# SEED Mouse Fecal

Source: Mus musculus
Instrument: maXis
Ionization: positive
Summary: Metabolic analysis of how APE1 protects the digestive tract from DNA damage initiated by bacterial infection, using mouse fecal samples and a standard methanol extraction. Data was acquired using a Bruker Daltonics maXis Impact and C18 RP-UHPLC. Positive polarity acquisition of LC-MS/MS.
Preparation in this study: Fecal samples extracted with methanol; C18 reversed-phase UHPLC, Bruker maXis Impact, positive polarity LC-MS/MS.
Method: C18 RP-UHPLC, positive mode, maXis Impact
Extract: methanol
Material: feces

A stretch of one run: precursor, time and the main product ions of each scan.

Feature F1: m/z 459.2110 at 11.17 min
# s (above 50% of base peak)
123.0396	181.0807	255.1143
# m (10-50%)
137.0543	165.0501	179.0655	183.0590	193.0793	195.0953	197.0761	209.0742	211.0905	223.0881	237.1055	267.1133	269.1324	329.1505	457.3353

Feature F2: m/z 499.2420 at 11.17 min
# s (above 50% of base peak)
123.0395	181.0801
# m (10-50%)
121.0603	137.0550	179.0640	183.0586	193.0795	195.0952	197.0758	209.0749	211.0886	223.0910	235.1266	237.1062	255.1154	293.1321	295.1461	497.2606

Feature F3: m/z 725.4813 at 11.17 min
# s (above 50% of base peak)
725.4807
# m (10-50%)
685.4220
# w (below 10%)
123.0398	137.0544	181.0809	197.0739	209.0748	223.0906	237.1044	255.1139	329.1476	369.1793	381.1821	385.1730	389.2428	403.1907	438.2815	686.4258

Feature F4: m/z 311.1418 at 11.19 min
# s (above 50% of base peak)
181.0802
# m (10-50%)
123.0397	137.0555	165.0535	179.0647	183.0592	193.0772	195.0953	197.0749	221.1127	223.0858	237.1038	251.0836	251.1222	253.1353	309.1259	309.1599	311.1435

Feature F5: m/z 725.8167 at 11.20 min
# s (above 50% of base peak)
725.8166
# w (below 10%)
123.0407	137.0538	181.0815	195.0950	209.0760	237.1060	389.2439	409.2591	438.2819	447.2860	467.3011	467.8011	496.3237	525.3398	554.3615	685.4267	686.4266

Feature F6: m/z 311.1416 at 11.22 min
# s (above 50% of base peak)
181.0796
# m (10-50%)
121.0622	123.0401	123.0781	125.0191	137.0539	179.0649	183.0603	237.1036	251.1224	309.1263	309.1639	311.1411
# w (below 10%)
164.0798	195.0963	253.1017	255.1207	283.1096

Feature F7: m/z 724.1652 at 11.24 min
# s (above 50% of base peak)
380.2376	409.2619	447.2850	525.3431	621.4080	685.4249
# m (10-50%)
123.0411	137.0559	209.0763	389.2433	438.2798	438.7823	467.3006	496.3198	505.3226	563.3605	679.4475	686.4333

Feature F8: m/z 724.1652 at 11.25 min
# s (above 50% of base peak)
380.2389	389.2476	409.2609	438.2800	447.2883	467.2993	496.8210	505.3265	525.3390	554.3634	679.4497	685.4207
# m (10-50%)
123.0403	237.1061	351.2207	467.8042	563.3670	621.4097

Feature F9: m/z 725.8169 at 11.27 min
# s (above 50% of base peak)
725.8174
# w (below 10%)
123.0408	197.0755	380.2404	389.2452	409.2593	409.7604	438.2817	447.2859	467.3000	496.3235	505.3257	525.3423	554.3610	563.3711	621.4082	679.4460	685.4250

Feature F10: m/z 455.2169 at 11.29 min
# s (above 50% of base peak)
123.0395	181.0806	209.0742
# m (10-50%)
137.0553	165.0497	177.0854	179.0639	193.0819	197.0749	207.0974	237.1033	251.1204	255.1181	267.1161	295.1468	325.1583	453.2378	455.2179

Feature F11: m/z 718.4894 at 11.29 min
# s (above 50% of base peak)
197.0768	329.1509	380.2395	389.2448	409.2601	438.2798	447.2854	467.3004	496.3195	525.3434
# m (10-50%)
123.0396	175.1300	255.1156	438.7818	496.8224	554.3647	563.3692	583.3771

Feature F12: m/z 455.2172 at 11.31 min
# s (above 50% of base peak)
123.0397	209.0750
# m (10-50%)
137.0547	177.0862	181.0806	183.0605	193.0805	195.0949	197.0749	223.0910	237.1058	251.1206	253.1000	255.1164	267.1152	323.1403	453.2017	455.2156

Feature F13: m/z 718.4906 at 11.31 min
# s (above 50% of base peak)
123.0397	389.2460	409.2605	438.2818	447.2840	467.3025	496.3196	525.3387
# m (10-50%)
117.0885	137.0554	197.0752	329.1495	380.2393	438.7853	467.8022	496.8220	554.3610	621.4081

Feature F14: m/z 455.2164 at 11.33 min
# s (above 50% of base peak)
123.0398
# m (10-50%)
137.0543	179.1011	181.0807	183.0611	193.0804	195.0948	197.0748	209.0743	221.1106	223.0891	237.1051	253.0976	255.1166	267.1168	325.1551	453.2307	455.2157

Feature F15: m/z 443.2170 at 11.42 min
# s (above 50% of base peak)
123.0393
# m (10-50%)
137.0552	177.0895	179.0671	181.0821	183.0617	193.0805	195.0953	197.0763	209.0772	223.0919	237.1063	237.1432	255.1163	295.1485	311.1415	441.2072	443.2184

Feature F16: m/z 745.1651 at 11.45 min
# s (above 50% of base peak)
745.1644
# w (below 10%)
123.0407	137.0560	181.0805	195.0958	197.0754	209.0747	255.1144	329.1530	369.1828	385.1747	409.2596	409.7647	438.2813	467.2999	496.3228	737.4903	743.6033

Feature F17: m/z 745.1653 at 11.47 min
# s (above 50% of base peak)
745.1648
# w (below 10%)
123.0400	137.0586	197.0763	209.0759	255.1169	329.1526	380.2415	385.1798	389.2452	409.2599	438.2834	467.3036	496.3202	525.3445	554.3601	679.4479	737.4875

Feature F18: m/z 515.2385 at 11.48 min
# s (above 50% of base peak)
123.0407	181.0815	195.0970	197.0746
# m (10-50%)
137.0555	165.0502	179.0652	183.0597	193.0808	209.0770	223.0925	237.1092	255.1167	256.2584	267.1152	283.1116	283.2578	513.2578

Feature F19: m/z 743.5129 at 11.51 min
# s (above 50% of base peak)
123.0400	181.0800	255.1186	380.2389	389.2468	409.2571	438.2794	447.2855	467.3008	467.8032	496.3226	496.8232	525.3416	554.3602	563.3687	621.4069	737.4933
# m (10-50%)
209.0748

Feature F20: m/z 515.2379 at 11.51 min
# s (above 50% of base peak)
123.0405	137.0554	181.0805	197.0761	255.1159
# m (10-50%)
121.0609	179.0652	183.0591	193.0804	195.0970	209.0743	211.0925	237.1061	253.1008	267.1164	295.1469	325.1567	513.2598

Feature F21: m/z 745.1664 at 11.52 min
# s (above 50% of base peak)
745.1658
# w (below 10%)
255.1182	351.2195	380.2402	389.2446	409.2616	438.2824	438.7838	447.2920	467.3032	496.3204	505.3275	525.3417	554.3649	583.3802	621.4086	679.4492	737.4937

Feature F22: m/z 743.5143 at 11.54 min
# s (above 50% of base peak)
123.0402	197.0754	380.2411	389.2441	409.2609	438.2789	447.2866	467.3035	496.3214	505.3284	525.3428	679.4499	737.4901
# m (10-50%)
175.1317	195.0960	467.8045	496.8215	525.8417

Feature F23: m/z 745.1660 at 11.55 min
# s (above 50% of base peak)
745.1661
# w (below 10%)
123.0407	351.2173	380.2416	389.2467	409.2621	438.2809	438.7852	447.2860	467.3032	467.8047	496.3224	525.3420	554.3610	563.3730	583.3865	679.4521	737.4937

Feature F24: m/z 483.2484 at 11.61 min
# s (above 50% of base peak)
123.0406	181.0810	483.2520
# m (10-50%)
121.0608	137.0552	179.0643	183.0612	193.0806	195.0990	197.0755	209.0768	223.0918	235.1266	237.1057	295.1468	351.1747	481.2390	481.2646

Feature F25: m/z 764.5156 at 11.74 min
# s (above 50% of base peak)
764.5156
# w (below 10%)
123.0404	181.0824	197.0770	211.0905	237.1068	255.1174	380.2421	387.1939	409.2601	438.2819	447.2904	467.3036	467.8039	496.3177	496.8293	525.3470	679.4499

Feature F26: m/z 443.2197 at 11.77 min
# s (above 50% of base peak)
123.0398	181.0821	237.1074	255.1173
# m (10-50%)
137.0572	165.0512	177.0875	179.0662	183.0605	193.0823	195.0966	197.0766	221.1120	223.0919	235.1284	237.1436	311.1419	443.2181

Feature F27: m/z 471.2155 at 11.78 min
# s (above 50% of base peak)
123.0409	181.0814	209.0766
# m (10-50%)
165.0504	179.0666	183.0605	193.0813	195.0985	197.0769	207.0966	223.0937	237.1059	251.1243	255.1196	267.1157	279.1181	281.1320	469.2348

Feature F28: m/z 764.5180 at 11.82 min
# s (above 50% of base peak)
764.5160
# w (below 10%)
123.0412	255.1184	380.2415	389.2471	409.2605	438.2816	447.2900	467.3015	467.8064	496.3269	496.8295	505.3338	525.3441	554.3682	583.3881	679.4588	737.4968

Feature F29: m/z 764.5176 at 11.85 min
# s (above 50% of base peak)
764.5176
# w (below 10%)
117.0898	123.0414	197.0778	380.2392	389.2500	409.2639	438.2841	447.2900	467.3067	467.8040	496.3257	496.8281	505.3343	525.3463	554.3660	679.4508	737.4948

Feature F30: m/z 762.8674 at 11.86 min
# s (above 50% of base peak)
255.1186	380.2418	409.2613	438.2822	438.7848	467.3032	496.3245	505.3310	525.3450	554.3707	679.4595
# m (10-50%)
137.0551	197.0772	387.1976	389.2483	447.2892	621.4164	737.4943

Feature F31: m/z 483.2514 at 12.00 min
# s (above 50% of base peak)
123.0415	237.1090
# m (10-50%)
137.0564	164.0808	177.0870	179.0683	181.0829	193.0827	195.0983	197.0774	209.0771	223.0926	235.1284	251.1263	255.1210	293.1368	295.1502	481.2392

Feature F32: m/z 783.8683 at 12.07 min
# s (above 50% of base peak)
783.8682
# w (below 10%)
123.0418	137.0554	181.0822	195.0990	197.0797	237.1081	255.1232	271.1146	311.1490	329.1588	387.1971	403.1932	409.2619	496.3273	525.3530	554.3651	781.4039

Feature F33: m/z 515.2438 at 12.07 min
# s (above 50% of base peak)
123.0415	181.0835	195.0987	255.1196
# m (10-50%)
137.0576	183.0629	193.0826	197.0776	209.0780	237.1089	251.1240	253.1406	267.1182	283.1135	295.1505	311.1453	325.1625	513.2633

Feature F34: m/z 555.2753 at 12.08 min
# s (above 50% of base peak)
123.0413	137.0573	181.0829	193.0826	237.1095
# m (10-50%)
121.0627	183.0630	195.0987	197.0783	209.0775	253.1047	255.1187	267.1182	295.1497	309.1654	552.6323	553.2942	555.2793

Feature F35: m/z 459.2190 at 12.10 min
# s (above 50% of base peak)
123.0415	137.0572	197.0787	255.1204
# m (10-50%)
165.0523	181.0819	183.0648	193.0828	195.1007	209.0779	211.0922	237.1093	253.1025	269.1335	329.1564	457.2355	457.3467	459.2252

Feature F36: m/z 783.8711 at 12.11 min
# s (above 50% of base peak)
783.8691
# w (below 10%)
123.0411	137.0565	181.0836	195.0999	197.0771	209.0781	221.1140	255.1183	389.2535	403.1917	409.2619	438.2880	438.7900	467.3059	496.3307	525.3467	583.3908

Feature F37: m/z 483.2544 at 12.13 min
# s (above 50% of base peak)
123.0413	235.1315	237.1106
# m (10-50%)
137.0582	177.0890	179.0692	181.0851	197.0780	209.0764	223.0922	251.1246	253.1432	255.1201	293.1726	295.1522	481.2390	481.2646	483.2585

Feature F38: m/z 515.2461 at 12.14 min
# s (above 50% of base peak)
123.0424	137.0580	181.0835	209.0791	237.1095	255.1214
# m (10-50%)
179.0675	193.0842	195.0980	197.0775	221.1139	223.0943	253.1032	256.2652	269.1352	283.2619	295.1509	325.1623
